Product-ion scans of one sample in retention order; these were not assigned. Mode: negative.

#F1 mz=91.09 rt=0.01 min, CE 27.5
90.85;100%
70.91;8%
59.01;6%
88.95;4%

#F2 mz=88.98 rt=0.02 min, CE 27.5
88.93;100%

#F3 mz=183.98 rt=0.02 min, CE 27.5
139.11;100%
89.07;55%
165.04;53%
166.11;21%
154.99;20%
124.87;18%
138.42;16%
108.83;13%
140.34;12%
141.09;9%

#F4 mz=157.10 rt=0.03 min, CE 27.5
157.03;100%
112.36;4%
113.13;4%
138.96;4%
127.80;3%
98.89;2%
100.66;1%
128.84;1%
137.97;1%
110.99;1%

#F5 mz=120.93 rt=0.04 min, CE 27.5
120.91;100%
77.00;6%
92.69;1%

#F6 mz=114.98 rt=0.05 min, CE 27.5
115.01;100%
97.00;3%
70.54;1%
71.16;1%
69.07;1%

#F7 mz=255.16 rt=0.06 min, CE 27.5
236.92;100%
255.15;17%
235.92;14%
237.68;9%
211.08;6%
193.10;5%
212.15;5%
245.55;5%

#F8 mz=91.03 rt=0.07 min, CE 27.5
90.95;100%
71.03;7%
58.97;6%
89.03;3%

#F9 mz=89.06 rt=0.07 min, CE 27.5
88.93;100%

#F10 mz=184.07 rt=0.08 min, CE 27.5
139.06;100%
165.11;65%
88.97;65%
140.96;44%
139.97;25%
166.92;23%
166.20;20%
124.97;10%
150.78;7%
108.94;7%

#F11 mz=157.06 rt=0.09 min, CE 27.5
157.09;100%
113.02;7%
139.17;5%
112.30;2%
111.27;1%
128.11;1%
140.12;1%
100.93;1%
94.95;1%
138.00;1%

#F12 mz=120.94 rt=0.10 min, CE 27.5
120.95;100%
76.99;6%
93.04;2%

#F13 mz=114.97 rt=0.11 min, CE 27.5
115.04;100%
96.87;3%

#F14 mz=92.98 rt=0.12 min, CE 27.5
92.93;100%

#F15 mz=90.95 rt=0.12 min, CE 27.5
90.91;100%
58.93;5%
70.96;5%
89.11;4%

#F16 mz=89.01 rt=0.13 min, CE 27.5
88.89;100%
71.04;1%

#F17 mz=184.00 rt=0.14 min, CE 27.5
139.10;100%
164.96;74%
88.82;54%
120.96;21%
108.95;18%
165.84;17%
69.03;14%
112.98;13%
141.01;10%
70.99;9%

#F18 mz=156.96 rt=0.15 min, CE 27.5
157.00;100%
139.09;4%
113.08;4%
98.79;2%
138.07;2%
127.99;1%

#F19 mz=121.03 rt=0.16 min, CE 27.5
120.95;100%
77.02;2%
92.90;1%
101.14;1%

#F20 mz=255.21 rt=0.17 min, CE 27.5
236.73;100%
237.91;13%
210.94;6%
246.08;4%

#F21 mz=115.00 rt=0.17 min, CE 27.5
114.98;100%
70.78;1%
97.09;1%

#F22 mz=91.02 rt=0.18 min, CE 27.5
90.91;100%
70.97;10%
59.06;5%
89.00;4%

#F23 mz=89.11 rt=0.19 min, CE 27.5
88.97;100%
87.95;9%

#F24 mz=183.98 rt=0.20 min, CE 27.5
139.12;100%
88.94;70%
165.00;56%
68.87;16%
155.23;12%
121.00;12%
166.05;10%
101.00;9%
119.19;9%
140.19;9%

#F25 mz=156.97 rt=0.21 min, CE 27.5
157.05;100%
113.04;7%
139.02;4%
128.09;1%
111.12;1%
99.10;1%
100.92;1%
116.93;1%
113.99;1%
129.13;1%

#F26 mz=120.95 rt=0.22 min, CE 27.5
120.91;100%
77.02;3%
92.89;1%

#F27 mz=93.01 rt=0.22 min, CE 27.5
92.94;100%

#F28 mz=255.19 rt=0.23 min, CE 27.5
236.93;100%
255.22;26%
246.27;25%
247.11;13%
235.87;12%
212.14;10%
210.67;9%
193.14;8%
237.87;8%
232.98;5%

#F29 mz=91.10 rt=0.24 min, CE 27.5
91.04;100%
70.98;5%
58.91;5%
89.03;2%

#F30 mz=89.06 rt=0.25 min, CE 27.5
89.03;100%
87.93;8%

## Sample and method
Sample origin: Rattus norvegicus
MS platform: Thermo Q Exactive Orbitrap
Material: brain tissue
Method: negative mode, reversed phase C18-PFP
Sample: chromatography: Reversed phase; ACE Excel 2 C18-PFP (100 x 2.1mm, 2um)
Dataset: Cocaine administration and withdrawal
